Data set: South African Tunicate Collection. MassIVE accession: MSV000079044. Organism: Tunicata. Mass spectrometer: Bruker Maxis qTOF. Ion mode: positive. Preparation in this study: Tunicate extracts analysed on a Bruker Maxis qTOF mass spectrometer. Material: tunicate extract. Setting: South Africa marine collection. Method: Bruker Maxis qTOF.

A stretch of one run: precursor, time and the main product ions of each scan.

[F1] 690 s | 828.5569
mzs = [295.118, 328.152, 334.164, 374.160, 716.432, 768.536, 769.541, 770.556, 771.552, 828.559]
intensities = [8.7, 7.1, 17.1, 13.3, 7.9, 12.1, 7.1, 10.7, 9.5, 100.0]

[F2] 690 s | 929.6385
mzs = [217.104, 349.180, 367.190, 736.516, 809.581, 847.621, 869.620, 870.628, 871.616, 929.640]
intensities = [13.2, 9.6, 9.9, 9.9, 8.7, 10.8, 28.1, 21.0, 8.8, 100.0]

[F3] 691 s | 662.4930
mzs = [308.183, 313.182, 336.182, 337.167, 420.306, 438.243, 550.373, 551.374, 552.368, 662.497]
intensities = [8.8, 7.0, 10.7, 10.7, 12.1, 10.0, 34.8, 5.2, 5.2, 100.0]

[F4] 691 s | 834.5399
mzs = [277.108, 279.120, 295.119, 306.171, 334.168, 771.556, 830.574, 831.577, 832.580, 834.545]
intensities = [35.2, 9.5, 40.7, 9.5, 20.7, 13.6, 79.0, 100.0, 32.4, 44.6]

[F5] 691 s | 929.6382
mzs = [349.180, 350.185, 451.248, 675.487, 735.507, 869.615, 870.629, 871.627, 927.616, 929.643]
intensities = [10.2, 10.6, 10.4, 22.4, 9.9, 45.8, 17.7, 11.1, 10.4, 100.0]

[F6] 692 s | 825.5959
mzs = [306.170, 328.153, 334.165, 374.158, 477.318, 487.366, 716.436, 768.534, 770.555, 825.600]
intensities = [41.0, 33.4, 100.0, 59.4, 83.3, 33.0, 50.3, 91.5, 69.2, 75.7]

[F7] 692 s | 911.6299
mzs = [184.072, 259.134, 293.171, 379.197, 415.218, 418.187, 854.571, 855.605, 856.586, 911.630]
intensities = [35.6, 34.3, 39.1, 35.3, 45.7, 41.2, 51.6, 37.0, 44.3, 100.0]

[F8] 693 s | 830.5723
mzs = [277.110, 288.159, 295.120, 316.155, 334.167, 768.539, 770.556, 771.557, 828.560, 830.575]
intensities = [11.0, 11.7, 20.3, 9.3, 16.6, 12.3, 20.1, 11.2, 55.0, 100.0]

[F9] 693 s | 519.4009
mzs = [113.078, 237.143, 516.374, 517.369, 519.402]
intensities = [5.2, 4.0, 3.4, 17.6, 100.0]

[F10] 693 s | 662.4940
mzs = [116.076, 295.225, 308.178, 336.180, 420.303, 449.286, 550.369, 551.381, 660.461, 662.496]
intensities = [8.1, 8.3, 10.8, 8.8, 17.0, 10.7, 18.1, 8.1, 15.0, 100.0]

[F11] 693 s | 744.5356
mzs = [122.097, 251.091, 518.275, 519.270, 520.285, 630.397, 632.415, 633.409, 742.524, 744.539]
intensities = [6.6, 8.1, 5.8, 6.0, 6.9, 11.8, 15.1, 6.1, 56.2, 100.0]

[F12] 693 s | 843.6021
mzs = [215.124, 217.105, 306.144, 323.161, 324.167, 519.410, 671.465, 783.583, 784.591, 843.604]
intensities = [8.4, 19.4, 10.0, 20.7, 8.2, 8.2, 12.8, 26.1, 12.3, 100.0]

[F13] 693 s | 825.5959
mzs = [288.165, 306.170, 334.166, 352.176, 374.162, 598.403, 768.536, 769.546, 770.554, 825.597]
intensities = [36.1, 41.8, 100.0, 57.1, 44.7, 32.6, 54.1, 37.4, 93.1, 83.4]

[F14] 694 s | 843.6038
mzs = [122.101, 184.077, 217.103, 306.131, 323.160, 671.461, 762.593, 783.586, 784.585, 843.605]
intensities = [10.6, 11.8, 21.1, 12.7, 22.8, 20.1, 14.1, 39.9, 15.3, 100.0]

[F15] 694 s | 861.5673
mzs = [184.072, 305.102, 689.425, 690.430, 749.432, 797.507, 801.549, 802.548, 858.597, 861.570]
intensities = [10.6, 7.9, 11.3, 7.8, 8.7, 8.1, 24.8, 8.1, 13.6, 100.0]

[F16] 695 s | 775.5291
mzs = [184.072, 251.129, 351.098, 551.281, 552.312, 603.372, 663.404, 664.425, 773.597, 775.532]
intensities = [13.7, 5.4, 5.4, 10.9, 5.0, 7.4, 29.2, 12.0, 8.8, 100.0]

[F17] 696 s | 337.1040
mzs = [138.066, 140.863, 195.059, 321.322, 335.212, 337.106]
intensities = [6.9, 6.5, 6.4, 4.8, 15.4, 100.0]

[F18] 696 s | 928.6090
mzs = [202.177, 326.177, 344.188, 372.177, 390.193, 868.581, 869.614, 870.621, 925.641, 928.612]
intensities = [9.3, 15.0, 17.0, 21.3, 18.1, 15.9, 9.3, 12.2, 13.3, 100.0]

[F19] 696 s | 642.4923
mzs = [209.080, 213.077, 235.061, 253.071, 309.130, 327.144, 423.195, 439.259, 455.341, 535.322]
intensities = [45.1, 74.2, 53.5, 30.8, 41.2, 35.9, 45.9, 32.8, 30.5, 100.0]

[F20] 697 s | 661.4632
mzs = [234.153, 269.097, 308.153, 489.313, 549.338, 550.338, 658.496, 659.483, 659.527, 661.462]
intensities = [7.1, 8.0, 8.7, 9.2, 28.3, 8.5, 11.6, 12.6, 8.0, 100.0]

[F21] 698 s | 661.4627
mzs = [269.102, 308.147, 377.192, 477.312, 549.338, 550.350, 658.504, 659.464, 659.520, 661.464]
intensities = [19.0, 9.4, 10.6, 9.9, 21.9, 9.0, 17.2, 14.1, 12.6, 100.0]

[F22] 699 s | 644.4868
mzs = [195.060, 211.060, 213.075, 391.283, 423.200, 535.322, 535.391, 536.328, 537.335, 644.486]
intensities = [22.7, 31.4, 52.6, 62.9, 59.8, 100.0, 23.2, 41.7, 29.1, 64.6]

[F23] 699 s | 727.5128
mzs = [205.086, 223.097, 250.143, 251.092, 269.102, 270.107, 293.172, 294.134, 381.229, 727.515]
intensities = [26.0, 24.4, 44.4, 100.0, 98.6, 22.8, 44.2, 25.5, 33.0, 63.2]

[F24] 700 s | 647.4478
mzs = [193.049, 207.144, 211.061, 363.177, 423.197, 475.300, 535.324, 536.325, 587.431, 647.450]
intensities = [6.2, 4.1, 14.1, 4.4, 9.2, 6.0, 16.0, 6.6, 4.6, 100.0]

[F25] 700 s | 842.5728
mzs = [300.159, 318.169, 328.154, 329.157, 346.164, 670.420, 782.560, 783.559, 840.620, 842.573]
intensities = [12.7, 13.0, 6.5, 6.6, 23.6, 7.7, 16.8, 9.1, 7.7, 100.0]

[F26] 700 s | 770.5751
mzs = [124.998, 184.073, 185.081, 381.150, 399.158, 551.276, 588.528, 663.404, 768.588, 770.579]
intensities = [15.8, 100.0, 21.2, 15.8, 18.3, 13.6, 13.6, 54.7, 21.9, 55.0]

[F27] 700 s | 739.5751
mzs = [216.138, 244.134, 251.092, 262.142, 269.103, 308.148, 550.402, 572.391, 630.393, 684.517]
intensities = [35.4, 79.9, 70.6, 40.3, 100.0, 98.1, 38.4, 70.4, 59.5, 95.4]

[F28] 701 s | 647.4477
mzs = [165.056, 193.049, 211.060, 363.178, 423.198, 475.302, 476.309, 535.325, 536.322, 647.450]
intensities = [4.7, 4.3, 14.5, 8.5, 5.4, 10.4, 3.9, 15.5, 5.3, 100.0]

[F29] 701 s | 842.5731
mzs = [300.161, 318.170, 328.157, 346.165, 347.169, 364.178, 670.431, 782.555, 783.562, 842.577]
intensities = [5.4, 8.8, 5.2, 22.8, 5.4, 5.1, 5.6, 12.9, 4.1, 100.0]

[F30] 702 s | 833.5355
mzs = [249.110, 259.099, 277.107, 295.118, 334.167, 346.167, 829.593, 830.583, 831.576, 833.540]
intensities = [21.8, 27.2, 92.8, 100.0, 24.9, 27.5, 29.4, 52.4, 40.5, 88.8]

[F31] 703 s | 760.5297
mzs = [318.171, 364.173, 465.271, 548.398, 648.414, 650.407, 756.543, 757.565, 758.568, 760.532]
intensities = [8.7, 15.2, 10.5, 9.9, 15.4, 9.7, 12.4, 27.1, 15.9, 100.0]

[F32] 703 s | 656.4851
mzs = [151.077, 179.072, 197.079, 225.075, 377.195, 432.233, 467.334, 546.377, 549.339, 656.483]
intensities = [28.0, 27.9, 21.3, 100.0, 24.7, 21.1, 18.7, 19.1, 73.3, 65.9]

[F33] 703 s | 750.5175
mzs = [205.086, 223.097, 233.081, 251.092, 252.095, 269.102, 575.355, 747.500, 748.507, 750.520]
intensities = [19.0, 6.0, 11.6, 67.5, 14.1, 8.2, 5.2, 100.0, 73.3, 7.7]

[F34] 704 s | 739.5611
mzs = [290.141, 308.148, 381.226, 391.288, 486.355, 550.412, 572.397, 575.428, 632.411, 739.561]
intensities = [22.8, 22.2, 22.0, 24.4, 22.8, 19.5, 33.3, 71.6, 41.4, 100.0]

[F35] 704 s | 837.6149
mzs = [282.152, 300.159, 318.171, 328.154, 346.167, 347.168, 364.178, 730.447, 782.554, 783.565]
intensities = [18.5, 29.2, 33.2, 20.0, 100.0, 23.7, 26.7, 17.9, 47.1, 17.7]

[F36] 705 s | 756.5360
mzs = [256.133, 302.140, 320.150, 321.152, 472.260, 584.392, 644.410, 696.521, 697.513, 756.540]
intensities = [7.9, 8.7, 15.6, 5.9, 7.0, 8.3, 5.4, 8.0, 10.9, 100.0]

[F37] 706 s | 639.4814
mzs = [161.059, 179.070, 189.055, 197.081, 207.065, 225.077, 243.087, 355.212, 467.340, 468.344]
intensities = [20.2, 24.1, 17.4, 14.2, 19.3, 100.0, 24.9, 24.3, 18.5, 12.2]

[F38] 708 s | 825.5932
mzs = [343.200, 345.218, 361.215, 388.246, 389.248, 477.316, 575.427, 661.457, 662.480, 825.596]
intensities = [18.7, 31.5, 25.5, 58.5, 16.7, 27.0, 17.7, 20.5, 15.4, 100.0]

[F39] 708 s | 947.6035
mzs = [217.107, 291.122, 313.109, 332.120, 377.124, 661.471, 887.582, 944.645, 945.643, 947.611]
intensities = [20.9, 15.5, 13.7, 13.7, 31.3, 15.2, 18.3, 40.6, 36.5, 100.0]

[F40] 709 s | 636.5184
mzs = [179.072, 207.065, 225.076, 236.125, 243.089, 264.123, 282.132, 355.210, 394.259, 467.329]
intensities = [20.8, 28.5, 100.0, 17.4, 20.3, 37.2, 52.4, 49.2, 22.9, 26.3]

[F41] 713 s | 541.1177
mzs = [267.017, 284.058, 299.061, 301.066, 302.076, 344.972, 346.966, 521.139, 522.142, 541.119]
intensities = [5.7, 5.5, 8.0, 6.4, 7.9, 6.2, 5.5, 8.7, 9.4, 100.0]

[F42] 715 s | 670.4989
mzs = [177.087, 316.112, 334.128, 408.956, 428.245, 446.252, 447.249, 558.372, 559.377, 670.503]
intensities = [11.0, 11.5, 15.6, 7.5, 15.6, 33.9, 11.5, 46.9, 21.3, 100.0]

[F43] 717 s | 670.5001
mzs = [316.116, 334.127, 428.241, 429.236, 446.253, 447.256, 558.377, 559.381, 560.386, 670.503]
intensities = [1.2, 4.1, 4.4, 1.5, 15.0, 2.2, 25.9, 6.7, 1.6, 100.0]

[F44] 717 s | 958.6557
mzs = [303.127, 331.138, 349.128, 360.184, 406.185, 897.625, 899.653, 901.595, 956.643, 958.661]
intensities = [20.3, 10.3, 18.8, 9.8, 11.9, 12.3, 10.1, 12.6, 54.0, 100.0]

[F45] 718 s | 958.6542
mzs = [285.110, 303.118, 331.121, 349.131, 407.194, 670.501, 898.638, 901.593, 956.652, 958.658]
intensities = [11.2, 12.1, 10.0, 21.1, 11.2, 9.1, 28.7, 11.2, 50.4, 100.0]

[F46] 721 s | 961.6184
mzs = [331.119, 349.127, 350.136, 406.191, 898.635, 901.602, 902.606, 958.658, 959.663, 961.624]
intensities = [17.0, 38.9, 12.8, 15.8, 10.3, 11.5, 10.4, 81.0, 40.0, 100.0]

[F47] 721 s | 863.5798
mzs = [287.096, 293.104, 305.102, 311.112, 351.111, 361.162, 801.546, 803.556, 861.567, 863.580]
intensities = [18.5, 13.8, 12.5, 36.1, 19.1, 13.5, 19.4, 19.6, 79.9, 100.0]

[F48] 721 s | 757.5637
mzs = [256.133, 302.146, 320.152, 321.155, 431.253, 515.377, 516.383, 645.438, 646.453, 757.565]
intensities = [11.4, 10.2, 16.2, 9.5, 10.9, 10.5, 10.4, 22.1, 14.7, 100.0]

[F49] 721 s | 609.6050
mzs = [110.097, 241.967, 344.317, 607.424, 609.605]
intensities = [17.1, 14.8, 19.7, 16.1, 100.0]

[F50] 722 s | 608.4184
mzs = [344.327, 359.346, 371.339, 591.657, 605.424, 606.428, 608.419]
intensities = [6.5, 4.7, 3.0, 4.4, 9.7, 5.3, 100.0]

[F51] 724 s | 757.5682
mzs = [355.067, 371.102, 431.249, 432.239, 515.383, 516.380, 533.322, 645.443, 646.451, 757.571]
intensities = [6.4, 7.2, 10.0, 15.7, 15.8, 6.6, 5.7, 24.7, 8.2, 100.0]

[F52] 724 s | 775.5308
mzs = [266.072, 267.092, 551.282, 663.413, 664.408, 665.420, 719.462, 720.456, 773.671, 775.532]
intensities = [4.9, 5.1, 3.7, 22.6, 5.9, 6.2, 4.1, 3.5, 3.5, 100.0]

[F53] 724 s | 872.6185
mzs = [305.105, 316.150, 323.113, 324.119, 420.202, 703.442, 815.569, 869.656, 870.606, 872.622]
intensities = [13.6, 9.6, 21.7, 14.2, 15.1, 11.5, 14.7, 9.7, 24.4, 100.0]

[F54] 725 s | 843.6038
mzs = [305.158, 631.471, 731.481, 762.615, 775.525, 783.594, 784.587, 785.588, 841.139, 843.608]
intensities = [6.1, 7.2, 7.5, 9.4, 6.3, 19.3, 12.3, 6.4, 6.2, 100.0]

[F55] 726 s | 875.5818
mzs = [305.104, 323.115, 324.119, 362.161, 812.598, 815.563, 816.568, 872.620, 873.627, 875.587]
intensities = [25.9, 44.8, 12.1, 10.4, 13.3, 18.1, 10.7, 72.8, 48.7, 100.0]

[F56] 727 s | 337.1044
mzs = [256.280, 335.213, 335.324, 337.106]
intensities = [6.7, 8.5, 5.0, 100.0]

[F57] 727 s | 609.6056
mzs = [355.076, 359.345, 609.609]
intensities = [6.0, 16.1, 100.0]

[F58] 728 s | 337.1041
mzs = [335.146, 337.106]
intensities = [11.7, 100.0]

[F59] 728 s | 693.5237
mzs = [266.248, 353.236, 411.272, 462.761, 689.502, 690.482, 691.463, 691.515, 691.901, 693.527]
intensities = [6.5, 5.1, 17.8, 5.6, 5.6, 5.4, 6.6, 4.8, 3.9, 100.0]

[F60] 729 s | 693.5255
mzs = [298.175, 411.272, 589.442, 589.493, 690.501, 690.603, 691.465, 691.536, 693.524]
intensities = [3.8, 13.9, 2.5, 4.0, 6.5, 3.3, 2.6, 4.6, 100.0]

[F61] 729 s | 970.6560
mzs = [326.172, 354.175, 372.168, 390.186, 400.179, 418.182, 419.188, 850.621, 910.631, 970.655]
intensities = [7.6, 7.3, 9.0, 8.7, 6.7, 9.3, 12.4, 8.4, 9.2, 100.0]

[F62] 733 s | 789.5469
mzs = [279.090, 548.388, 566.318, 677.423, 678.453, 785.561, 786.053, 786.591, 787.590, 789.551]
intensities = [8.4, 7.5, 7.2, 15.5, 12.8, 9.0, 17.0, 16.7, 19.9, 100.0]

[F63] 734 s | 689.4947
mzs = [291.089, 353.119, 465.246, 466.252, 533.384, 577.375, 578.375, 685.521, 687.520, 689.499]
intensities = [7.4, 7.6, 12.0, 7.6, 6.5, 17.7, 17.6, 8.1, 41.8, 100.0]

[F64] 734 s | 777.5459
mzs = [221.084, 249.080, 267.087, 268.087, 285.092, 491.265, 553.307, 663.398, 775.533, 777.552]
intensities = [20.3, 30.9, 60.6, 11.4, 12.4, 9.5, 10.6, 12.5, 49.4, 100.0]

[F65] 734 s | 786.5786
mzs = [235.097, 279.089, 297.105, 548.395, 566.347, 674.463, 677.430, 678.453, 784.576, 786.583]
intensities = [15.0, 36.3, 13.0, 14.2, 16.0, 23.9, 38.3, 23.0, 32.7, 100.0]

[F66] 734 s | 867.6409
mzs = [323.110, 362.160, 486.359, 520.360, 621.443, 760.498, 810.583, 812.603, 865.633, 867.642]
intensities = [38.7, 81.6, 32.2, 33.0, 31.4, 33.7, 62.1, 62.5, 100.0, 41.8]

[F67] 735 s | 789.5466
mzs = [235.096, 279.087, 548.395, 565.293, 617.401, 677.424, 678.439, 786.585, 787.593, 789.549]
intensities = [5.8, 5.9, 4.5, 5.6, 4.0, 12.8, 4.5, 14.8, 13.5, 100.0]

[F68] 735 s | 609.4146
mzs = [345.325, 359.340, 369.214, 441.227, 442.220, 467.816, 606.429, 607.415, 609.418]
intensities = [2.5, 2.0, 2.1, 5.0, 1.8, 2.5, 2.2, 4.5, 100.0]

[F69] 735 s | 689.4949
mzs = [108.093, 147.128, 353.122, 465.244, 577.374, 578.378, 579.381, 686.442, 687.519, 689.500]
intensities = [4.9, 5.2, 6.3, 16.6, 24.7, 8.8, 6.9, 5.1, 18.7, 100.0]

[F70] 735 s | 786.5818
mzs = [189.091, 235.099, 279.090, 505.280, 674.461, 675.459, 677.426, 678.436, 784.570, 786.585]
intensities = [13.8, 16.4, 24.9, 14.8, 24.9, 15.6, 38.8, 16.6, 18.2, 100.0]

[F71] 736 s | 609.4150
mzs = [126.010, 344.324, 359.341, 369.209, 441.223, 442.234, 551.969, 606.439, 607.351, 609.416]
intensities = [1.0, 1.3, 0.9, 2.4, 4.0, 1.1, 0.9, 1.1, 1.0, 100.0]

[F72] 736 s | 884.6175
mzs = [282.149, 302.172, 328.152, 374.159, 609.428, 713.470, 772.502, 824.607, 825.616, 884.623]
intensities = [7.3, 9.3, 7.1, 16.1, 6.8, 10.0, 10.5, 11.8, 6.7, 100.0]

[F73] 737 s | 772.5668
mzs = [166.101, 184.073, 207.138, 280.085, 322.214, 335.215, 391.285, 689.509, 768.607, 772.571]
intensities = [9.6, 9.2, 10.0, 13.2, 10.2, 17.0, 45.9, 8.7, 8.6, 100.0]

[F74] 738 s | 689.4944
mzs = [353.121, 448.236, 465.246, 466.247, 467.255, 577.370, 578.368, 579.384, 580.386, 689.494]
intensities = [7.3, 5.5, 15.1, 9.6, 6.7, 44.6, 14.6, 9.4, 10.7, 100.0]

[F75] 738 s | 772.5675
mzs = [184.074, 185.073, 194.128, 222.158, 335.218, 391.286, 392.284, 519.365, 769.598, 772.569]
intensities = [25.7, 11.7, 20.0, 13.3, 57.2, 43.1, 23.9, 23.1, 12.4, 100.0]

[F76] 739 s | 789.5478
mzs = [235.097, 279.087, 297.098, 617.400, 677.422, 729.527, 730.527, 786.583, 787.589, 789.548]
intensities = [5.7, 20.3, 6.7, 7.8, 7.2, 9.7, 6.1, 7.3, 5.6, 100.0]

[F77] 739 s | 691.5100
mzs = [449.246, 465.248, 467.264, 468.265, 577.372, 578.373, 579.383, 580.393, 689.498, 691.512]
intensities = [2.4, 4.9, 2.6, 2.0, 5.1, 3.0, 14.2, 8.7, 20.2, 100.0]

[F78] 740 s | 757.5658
mzs = [427.330, 432.232, 433.243, 515.377, 543.368, 576.413, 645.443, 646.444, 691.510, 757.569]
intensities = [5.7, 13.3, 5.2, 11.2, 10.1, 6.8, 14.4, 8.0, 16.2, 100.0]

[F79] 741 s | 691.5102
mzs = [465.246, 467.259, 468.261, 577.371, 578.368, 579.388, 580.390, 689.495, 689.674, 691.512]
intensities = [4.1, 7.1, 3.5, 6.6, 2.0, 9.7, 6.9, 27.4, 1.6, 100.0]

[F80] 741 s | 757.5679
mzs = [320.108, 431.257, 432.232, 515.384, 516.380, 543.378, 645.444, 646.443, 691.510, 757.571]
intensities = [4.6, 6.7, 7.0, 10.1, 7.3, 5.5, 8.2, 5.9, 5.8, 100.0]

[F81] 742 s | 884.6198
mzs = [302.181, 346.166, 374.160, 712.475, 713.479, 772.495, 773.500, 824.604, 825.610, 884.624]
intensities = [5.6, 4.5, 23.3, 4.8, 4.6, 6.8, 4.6, 19.0, 6.8, 100.0]

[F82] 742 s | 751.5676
mzs = [267.089, 431.250, 432.225, 469.314, 515.381, 645.450, 709.380, 710.393, 749.555, 751.569]
intensities = [4.9, 6.7, 3.6, 6.0, 6.1, 5.3, 9.5, 6.4, 4.1, 100.0]

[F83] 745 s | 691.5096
mzs = [335.109, 353.123, 465.244, 467.267, 577.371, 578.372, 579.386, 580.390, 689.498, 691.513]
intensities = [4.8, 6.8, 16.7, 13.8, 35.4, 18.0, 28.1, 11.4, 74.4, 100.0]

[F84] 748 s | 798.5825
mzs = [130.161, 235.094, 237.108, 570.368, 574.337, 686.463, 687.476, 795.579, 796.599, 798.589]
intensities = [6.3, 6.7, 6.3, 7.7, 7.6, 15.2, 14.6, 11.0, 7.4, 100.0]

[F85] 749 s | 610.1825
mzs = [147.065, 149.045, 221.087, 239.095, 267.001, 285.012, 299.065, 355.072, 356.075, 610.186]
intensities = [24.0, 30.8, 24.9, 33.3, 30.4, 77.0, 44.6, 100.0, 45.5, 76.7]

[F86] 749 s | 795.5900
mzs = [184.071, 280.086, 574.335, 575.348, 686.459, 687.470, 791.556, 792.564, 793.511, 793.571]
intensities = [21.7, 26.5, 19.0, 29.5, 79.0, 24.5, 100.0, 32.5, 23.6, 31.8]

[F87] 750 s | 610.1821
mzs = [221.086, 239.095, 267.000, 281.053, 285.011, 299.063, 355.071, 356.074, 418.995, 610.183]
intensities = [37.0, 66.1, 39.2, 44.3, 56.4, 33.6, 100.0, 42.4, 31.2, 86.5]

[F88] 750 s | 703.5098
mzs = [184.074, 461.263, 479.262, 480.265, 591.386, 592.393, 593.394, 669.365, 701.542, 703.513]
intensities = [2.9, 3.6, 9.0, 5.4, 17.3, 5.7, 3.6, 1.9, 2.4, 100.0]

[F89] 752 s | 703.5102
mzs = [181.049, 367.137, 461.252, 479.263, 480.265, 591.388, 592.390, 593.393, 594.405, 703.514]
intensities = [0.8, 1.1, 2.3, 8.9, 2.9, 25.7, 13.5, 3.3, 1.4, 100.0]

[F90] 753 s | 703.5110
mzs = [367.138, 461.251, 479.263, 480.265, 535.325, 591.388, 592.391, 593.389, 647.449, 703.512]
intensities = [1.5, 3.2, 10.1, 3.5, 1.2, 33.0, 10.7, 2.5, 1.6, 100.0]

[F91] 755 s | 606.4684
mzs = [161.065, 239.105, 247.216, 259.768, 344.327, 355.081, 559.343, 603.399, 604.404, 606.471]
intensities = [59.2, 56.3, 46.6, 55.3, 69.9, 55.3, 59.2, 93.2, 65.0, 100.0]

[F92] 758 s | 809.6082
mzs = [130.157, 307.149, 325.093, 527.342, 681.525, 703.510, 704.529, 705.506, 805.541, 809.608]
intensities = [8.9, 5.4, 6.5, 7.0, 4.0, 14.3, 10.4, 7.0, 9.1, 100.0]

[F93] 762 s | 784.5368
mzs = [122.097, 123.098, 128.111, 551.330, 607.396, 663.453, 664.460, 784.545]
intensities = [100.0, 16.7, 6.8, 12.7, 4.2, 11.6, 14.7, 5.8]

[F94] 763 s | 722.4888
mzs = [439.204, 495.265, 496.273, 551.327, 552.334, 607.386, 663.458, 664.459, 665.466, 685.439]
intensities = [22.2, 64.9, 31.8, 37.9, 15.9, 7.5, 100.0, 36.0, 12.8, 49.1]

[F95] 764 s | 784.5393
mzs = [106.067, 107.074, 122.097, 123.096, 124.088, 495.270, 496.275, 551.331, 663.453, 664.458]
intensities = [3.2, 7.3, 100.0, 10.1, 4.7, 7.8, 3.4, 4.0, 11.2, 4.2]

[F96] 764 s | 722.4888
mzs = [439.204, 495.267, 496.269, 551.329, 607.391, 663.455, 664.458, 665.459, 685.437, 686.440]
intensities = [11.3, 60.0, 26.1, 36.1, 17.3, 88.9, 36.4, 16.8, 100.0, 32.4]

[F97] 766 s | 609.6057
mzs = [263.158, 317.306, 344.316, 345.320, 359.346, 441.418, 606.355, 607.550, 609.608]
intensities = [3.8, 3.8, 6.1, 2.7, 2.6, 3.7, 3.0, 4.2, 100.0]

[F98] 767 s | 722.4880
mzs = [439.207, 495.264, 496.271, 551.330, 552.333, 607.394, 663.452, 664.460, 685.437, 686.444]
intensities = [8.9, 54.1, 15.5, 44.2, 9.3, 12.9, 56.7, 31.6, 100.0, 33.4]

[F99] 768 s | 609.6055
mzs = [226.145, 287.017, 319.306, 356.080, 359.340, 360.344, 385.364, 580.576, 607.529, 609.610]
intensities = [3.2, 3.3, 4.8, 2.8, 12.0, 4.2, 2.7, 3.9, 4.1, 100.0]

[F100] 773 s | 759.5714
mzs = [100.020, 184.075, 253.166, 287.176, 551.318, 757.537, 757.590, 757.639, 759.575]
intensities = [8.2, 8.2, 8.3, 9.1, 5.7, 9.1, 5.7, 5.2, 100.0]

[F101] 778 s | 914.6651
mzs = [305.103, 333.095, 351.112, 352.110, 806.508, 857.618, 858.609, 911.609, 912.649, 914.663]
intensities = [19.2, 31.6, 35.0, 19.5, 17.5, 32.1, 21.7, 15.8, 20.4, 100.0]

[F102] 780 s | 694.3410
mzs = [576.366, 637.285, 638.287, 639.290, 653.318, 653.820, 654.321, 655.317, 656.320, 657.311]
intensities = [4.8, 17.0, 8.5, 9.9, 100.0, 4.7, 56.0, 78.3, 25.9, 7.7]

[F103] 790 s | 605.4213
mzs = [344.321, 359.343, 602.477, 603.473, 605.416]
intensities = [40.0, 28.0, 22.3, 22.9, 100.0]

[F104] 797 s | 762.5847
mzs = [262.149, 288.117, 306.132, 316.189, 408.202, 474.322, 538.333, 650.459, 651.463, 762.588]
intensities = [13.4, 17.2, 15.1, 14.5, 13.1, 15.5, 23.4, 26.9, 16.6, 100.0]

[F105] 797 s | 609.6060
mzs = [344.315, 606.424, 609.608]
intensities = [10.4, 9.1, 100.0]

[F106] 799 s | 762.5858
mzs = [260.126, 288.123, 306.128, 318.213, 362.198, 448.343, 538.336, 650.462, 651.467, 762.588]
intensities = [7.2, 7.9, 7.6, 8.3, 14.8, 7.1, 17.3, 16.4, 10.6, 100.0]

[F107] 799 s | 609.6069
mzs = [344.321, 355.082, 359.344, 360.347, 607.444, 609.609]
intensities = [6.0, 6.3, 7.5, 6.1, 10.8, 100.0]

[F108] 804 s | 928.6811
mzs = [269.085, 277.105, 287.092, 305.104, 306.105, 323.113, 871.630, 872.625, 926.662, 928.683]
intensities = [21.6, 34.9, 21.1, 44.9, 21.9, 100.0, 38.4, 24.1, 23.8, 63.2]

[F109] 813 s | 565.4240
mzs = [282.279, 299.300, 310.310, 480.516, 563.392, 565.426]
intensities = [18.4, 6.2, 12.6, 6.9, 5.2, 100.0]

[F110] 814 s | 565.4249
mzs = [282.276, 309.332, 310.314, 521.747, 562.391, 563.398, 565.426]
intensities = [5.7, 4.4, 4.6, 3.6, 2.4, 4.0, 100.0]

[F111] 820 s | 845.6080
mzs = [235.098, 279.086, 297.098, 733.483, 734.490, 785.589, 786.589, 842.638, 843.651, 845.610]
intensities = [8.4, 20.1, 9.2, 10.1, 6.8, 9.9, 5.7, 7.8, 6.2, 100.0]

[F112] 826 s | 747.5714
mzs = [393.199, 411.198, 633.438, 635.456, 636.450, 709.385, 743.581, 744.584, 745.559, 747.576]
intensities = [10.5, 9.4, 9.4, 28.1, 15.3, 19.0, 8.4, 18.6, 21.4, 100.0]

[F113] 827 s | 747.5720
mzs = [523.324, 524.333, 635.450, 636.459, 709.377, 710.389, 711.371, 743.562, 745.555, 747.576]
intensities = [12.8, 10.9, 24.4, 11.0, 26.9, 9.4, 15.5, 20.8, 11.1, 100.0]

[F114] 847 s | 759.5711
mzs = [184.080, 423.202, 505.406, 535.336, 589.443, 647.447, 648.454, 649.461, 755.547, 759.575]
intensities = [4.8, 5.1, 5.9, 5.9, 7.1, 29.1, 11.4, 6.9, 8.8, 100.0]

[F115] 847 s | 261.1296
mzs = [149.098, 248.133, 259.117, 261.132]
intensities = [4.9, 5.5, 6.2, 100.0]

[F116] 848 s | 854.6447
mzs = [236.990, 630.392, 742.519, 743.518, 744.552, 851.476, 851.774, 852.922, 854.646]
intensities = [3.8, 4.9, 7.6, 5.9, 2.4, 2.7, 4.5, 2.3, 100.0]

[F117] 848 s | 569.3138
mzs = [265.959, 566.296, 567.294, 569.312]
intensities = [14.3, 5.9, 15.2, 100.0]

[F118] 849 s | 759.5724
mzs = [184.076, 405.186, 423.196, 424.218, 535.324, 536.328, 647.448, 648.450, 649.453, 759.572]
intensities = [1.7, 2.4, 3.2, 1.5, 11.8, 3.3, 25.8, 7.5, 3.7, 100.0]

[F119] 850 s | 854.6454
mzs = [116.111, 122.098, 147.004, 673.517, 731.498, 742.519, 743.528, 790.571, 853.036, 854.647]
intensities = [4.1, 6.8, 3.9, 4.7, 5.4, 8.1, 8.4, 8.8, 4.4, 100.0]

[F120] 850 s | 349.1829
mzs = [347.163, 349.185]
intensities = [18.7, 100.0]

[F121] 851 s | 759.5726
mzs = [158.963, 184.075, 226.950, 517.312, 535.323, 536.332, 647.450, 648.455, 649.455, 759.575]
intensities = [4.0, 4.5, 3.9, 3.4, 12.8, 3.1, 35.8, 13.8, 4.1, 100.0]
